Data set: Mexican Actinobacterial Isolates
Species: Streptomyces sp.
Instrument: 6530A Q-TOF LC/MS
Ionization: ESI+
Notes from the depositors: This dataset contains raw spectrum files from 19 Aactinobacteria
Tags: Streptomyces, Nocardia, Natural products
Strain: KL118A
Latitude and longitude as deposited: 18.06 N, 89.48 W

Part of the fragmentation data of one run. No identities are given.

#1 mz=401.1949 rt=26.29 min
210.0939 178
230.0896 241
231.0632 669
232.0685 231
241.0731 243
245.0700 218
247.0914 313
261.0782 609
275.0894 1000
304.1159 275

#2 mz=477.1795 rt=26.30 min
71.0862 113
83.0475 236
120.9559 128
141.0653 235
260.1728 180
260.9853 95
335.9288 41
337.0217 1000
359.1366 34
393.0750 174

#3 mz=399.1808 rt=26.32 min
231.0639 294
232.0659 261
247.0966 446
261.0744 337
271.0917 279
275.0940 1000
289.1049 260
302.1160 299
315.1246 550
325.1020 263

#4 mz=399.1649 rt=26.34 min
69.0312 169
231.0701 143
247.0939 466
261.0766 525
275.0923 1000
287.1175 230
289.1103 186
315.1226 207
325.1030 176
381.1731 147

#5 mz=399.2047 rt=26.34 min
81.0695 100
231.0632 195
233.0744 107
243.0616 118
247.0955 348
261.0751 425
271.0969 146
275.0916 1000
289.1045 95
315.1195 272

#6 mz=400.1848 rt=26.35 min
69.0318 233
232.0586 248
247.0928 490
248.0963 242
275.0943 1000
276.0996 993
285.0670 290
287.1223 273
316.1257 358
353.1293 296

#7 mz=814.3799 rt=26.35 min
223.0630 49
261.0746 246
275.0900 1000
276.1046 65
289.1131 68
303.1234 49
315.1242 198
325.1021 154
381.1685 149
399.1734 291

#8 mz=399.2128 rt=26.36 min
203.0670 69
231.0651 163
247.0958 322
261.0751 403
275.0911 1000
287.1221 141
302.1119 78
303.1219 120
315.1202 221
339.1263 75

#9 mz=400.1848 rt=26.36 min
79.0550 300
83.0129 259
105.0625 334
247.0974 922
261.0709 312
275.0929 988
276.0962 1000
300.0969 269
303.1116 243
316.1236 507

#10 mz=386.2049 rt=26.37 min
221.0824 375
251.0858 374
255.0960 524
271.0979 406
277.1051 397
287.0896 452
302.1113 938
303.1172 1000
329.1418 474
330.1403 440

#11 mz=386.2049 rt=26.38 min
269.1175 315
277.0955 413
287.0918 474
288.1058 500
302.1137 615
303.1147 624
313.1384 338
314.1474 512
329.1321 610
330.1363 1000

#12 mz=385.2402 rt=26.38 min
249.0773 513
271.0961 576
277.1036 614
281.1158 307
287.0950 1000
297.1095 490
302.1119 892
303.1210 429
313.1397 302
329.1374 868

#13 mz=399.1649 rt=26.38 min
69.0347 155
231.0634 140
232.0699 270
247.0953 539
261.0729 438
271.0986 142
275.0912 1000
287.1243 185
303.1212 270
315.1203 212

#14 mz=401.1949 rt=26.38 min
107.0836 240
135.1134 143
205.0876 165
247.0944 328
261.0700 268
267.1098 209
275.0909 1000
276.0913 441
277.0997 184
315.1229 150

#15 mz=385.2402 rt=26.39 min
249.0746 403
269.1156 333
271.0940 282
277.1075 243
287.0940 604
297.1129 304
302.1133 1000
303.1260 495
316.1229 234
329.1387 670

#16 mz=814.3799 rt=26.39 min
69.0309 115
151.1058 71
184.0756 74
247.0963 245
261.0709 222
275.0903 1000
315.1235 128
325.1106 140
381.1698 142
399.1830 177

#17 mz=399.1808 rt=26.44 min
69.0336 176
229.1282 186
231.0624 523
247.0966 307
249.0747 320
261.0723 755
271.1283 155
275.0915 1000
315.1267 243
337.1059 152

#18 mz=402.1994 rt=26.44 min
71.0494 365
232.0777 219
244.0768 217
247.0921 318
250.0762 227
262.0769 270
275.0935 1000
276.0911 989
316.1274 319
327.1186 211

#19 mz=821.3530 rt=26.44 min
276.1017 58
277.0994 144
302.1257 121
304.1230 121
342.2473 49
384.1855 52
421.1600 1000
421.7487 45
423.1725 934
423.2881 130

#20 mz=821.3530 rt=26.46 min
71.0460 75
261.0785 74
275.0819 154
276.0978 81
305.1253 70
314.1935 31
383.1750 152
402.1917 113
421.1617 604
423.1807 1000

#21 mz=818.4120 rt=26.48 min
81.0667 67
153.1279 84
261.0757 477
262.1505 53
275.0902 1000
289.1008 61
315.1165 99
327.1246 264
383.1794 59
401.1924 414

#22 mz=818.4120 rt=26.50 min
232.0760 72
243.0287 73
249.0773 61
261.0728 212
275.0915 1000
315.1220 159
327.1194 104
341.1268 87
383.1930 66
401.1936 479

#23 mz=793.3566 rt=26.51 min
247.0991 68
271.1046 58
275.0865 149
276.0961 55
303.1055 121
327.1196 54
353.1374 47
401.1983 57
402.1736 49
423.1816 1000

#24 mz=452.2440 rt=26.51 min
77.0385 82
105.0698 1000
106.0718 79
122.0947 157
196.0981 65
247.1334 50
249.0840 511
280.1013 66
324.1247 702

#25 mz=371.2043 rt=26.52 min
69.0688 190
217.0441 100
219.0581 85
233.0812 425
247.0576 801
261.0727 1000
273.0827 232
289.1097 112
301.1054 131
315.1265 122

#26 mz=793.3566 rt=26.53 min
275.0876 116
401.2055 133
423.1795 1000
425.4587 55
521.0114 37

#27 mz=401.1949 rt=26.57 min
57.0710 354
215.0270 417
226.0602 299
231.0589 320
247.0953 362
261.0698 753
272.1074 747
273.1099 688
275.0894 1000
299.1166 599

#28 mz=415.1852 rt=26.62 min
95.0482 362
119.0828 486
127.0737 736
230.0670 330
259.0564 520
271.1017 536
291.0843 1000
299.1067 473
326.1065 434
341.1038 560

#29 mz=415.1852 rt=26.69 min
69.0321 1000
119.0838 458
230.0589 439
243.1149 574
244.0772 598
263.0917 555
285.1086 516
304.0957 418
313.1028 641
331.1080 447

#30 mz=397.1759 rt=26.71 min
141.0746 615
175.0701 632
187.0757 750
188.0461 626
218.0538 600
259.0949 1000
261.0724 970
271.0538 671
273.0786 702
313.1107 689

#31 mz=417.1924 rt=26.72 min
119.0829 723
155.1011 365
249.0777 385
274.0853 484
276.0751 498
277.0704 654
291.0906 1000
299.0886 421
313.1336 744
330.1067 786

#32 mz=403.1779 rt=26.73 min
176.0784 157
177.0781 713
233.0797 529
235.0682 293
235.1052 208
249.0726 1000
275.0931 679
291.1101 653
359.1811 301
361.0656 167

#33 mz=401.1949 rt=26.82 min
55.0545 1000
95.0834 451
238.0617 611
261.0722 845
275.0896 526
301.1089 967
302.0944 707
315.1189 989
327.1227 882
344.1522 472

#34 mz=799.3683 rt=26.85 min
81.0682 213
187.0695 130
247.0948 237
259.0858 152
261.0760 247
273.1126 292
275.0913 461
279.1102 220
287.0872 134
301.1056 1000

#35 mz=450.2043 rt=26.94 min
78.9937 52
85.0282 47
107.0845 164
119.0870 1000
120.0822 54
135.0752 218
165.0279 56
199.1060 42
257.0755 50

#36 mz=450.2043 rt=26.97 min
57.0312 209
69.0311 377
119.0849 1000
135.0783 369
235.1491 33
267.0948 57
433.1697 120

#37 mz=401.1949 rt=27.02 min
96.0476 463
237.0721 374
247.0597 692
249.0735 462
273.1007 306
301.1014 1000
315.1168 353
317.0949 673
327.1348 552
371.1436 432

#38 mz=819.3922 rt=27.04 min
83.0428 377
201.0819 292
261.0767 628
275.0958 1000
284.1078 316
313.1129 288
317.1383 372
327.1209 802
340.0871 223
385.2007 262

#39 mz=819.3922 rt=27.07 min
231.0997 420
261.0675 608
275.0783 940
287.0858 464
301.1005 432
315.1210 559
327.1208 920
329.1370 1000
331.1507 710
345.1204 369

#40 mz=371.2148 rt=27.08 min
69.0705 385
83.0085 51
217.0485 142
219.0645 219
233.0819 445
247.0588 504
261.0741 1000
301.1003 58
303.1221 66
315.1199 180

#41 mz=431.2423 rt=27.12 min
107.0839 275
285.1100 299
291.1279 269
300.1356 827
305.1359 626
315.1214 457
317.1272 221
327.1206 335
331.1566 1000
357.1677 244

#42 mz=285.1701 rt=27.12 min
75.0233 50
83.0872 201
120.9309 35
121.0104 1000
137.0539 165
204.0820 41

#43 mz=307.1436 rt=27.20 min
205.0733 266
206.0800 118
231.0943 270
232.1065 149
247.1253 71
259.0805 213
260.0927 607
264.0892 429
275.1188 1000
291.1047 181

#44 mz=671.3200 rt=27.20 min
60.0432 670
127.1040 78
142.0215 415
198.0651 358
253.2061 125
301.1369 132
327.0258 57
392.3186 42
393.1688 1000
571.9392 42

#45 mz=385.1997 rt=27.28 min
69.0696 509
161.0575 473
203.0729 453
247.0559 922
257.0828 819
271.1212 520
275.0894 1000
277.0995 481
287.0929 600
297.1007 332

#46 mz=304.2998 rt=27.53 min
91.0542 1000
111.1215 163
212.2323 674
212.8998 31

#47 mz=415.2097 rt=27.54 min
57.0733 685
73.0641 520
121.0623 1000
219.0977 670
259.0566 559
287.0505 774
305.0969 702
316.0994 542
317.0926 752
332.1163 519

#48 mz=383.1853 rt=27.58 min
107.0737 115
217.0895 157
231.0663 218
233.0899 126
247.0925 1000
261.0769 552
273.1116 322
275.0882 946
284.0896 173
301.0994 197

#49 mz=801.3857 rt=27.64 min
205.0813 568
231.0691 377
261.0753 510
275.0917 1000
285.0826 574
301.1217 670
303.1217 486
325.1007 310
327.1194 579
329.1464 447

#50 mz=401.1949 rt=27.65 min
161.0581 139
179.0194 187
191.0345 133
234.0489 275
235.0692 134
241.0897 150
249.0733 1000
277.0656 275
289.0981 165
291.0804 187

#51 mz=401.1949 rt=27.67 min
120.0895 155
179.0379 169
219.0273 313
221.0425 282
235.0598 849
249.0782 1000
260.0638 145
275.0845 264
277.1133 270
289.1022 314

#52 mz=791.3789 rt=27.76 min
218.1594 30
332.3226 67
387.2119 143
407.1845 1000
407.9746 46
791.3792 102

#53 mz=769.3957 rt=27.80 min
159.0797 363
243.0595 125
247.0912 259
261.0764 668
271.1311 245
275.0885 1000
285.1065 124
329.1448 222
367.2198 118
385.2874 188

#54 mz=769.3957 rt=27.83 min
232.0716 164
247.0992 219
255.1416 167
261.0695 506
275.0899 1000
303.1143 425
315.1116 111
317.1307 426
385.1916 256
385.3383 127

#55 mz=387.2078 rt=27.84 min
69.0689 443
231.0603 429
233.0786 451
247.0931 605
248.0925 671
261.0716 1000
262.0754 573
263.0784 758
275.0785 674
276.0926 728

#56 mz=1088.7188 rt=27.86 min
57.0689 441
69.0668 401
109.1002 405
121.0979 553
135.1164 606
239.2385 823
280.2610 221
313.2693 312
385.1985 438
563.5031 1000

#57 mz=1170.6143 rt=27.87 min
69.0714 72
261.0740 407
275.0908 1000
289.1096 64
301.1057 87
303.1186 81
315.1212 71
317.1354 120
329.1394 281
385.2010 400

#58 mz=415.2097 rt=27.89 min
69.0660 469
135.1101 382
189.0597 642
247.0890 585
261.0701 756
272.0925 805
275.0895 1000
277.3208 407
285.1143 625
300.0961 394

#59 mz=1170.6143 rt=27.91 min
69.0681 59
231.0598 46
261.0743 468
275.0902 1000
301.1079 107
303.1226 192
315.1243 119
317.1457 99
329.1378 254
385.2015 418

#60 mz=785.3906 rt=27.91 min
69.0684 179
203.0727 135
261.0785 451
273.1093 306
275.0920 546
286.0816 156
287.0845 152
301.1104 1000
317.1344 185
327.1279 140
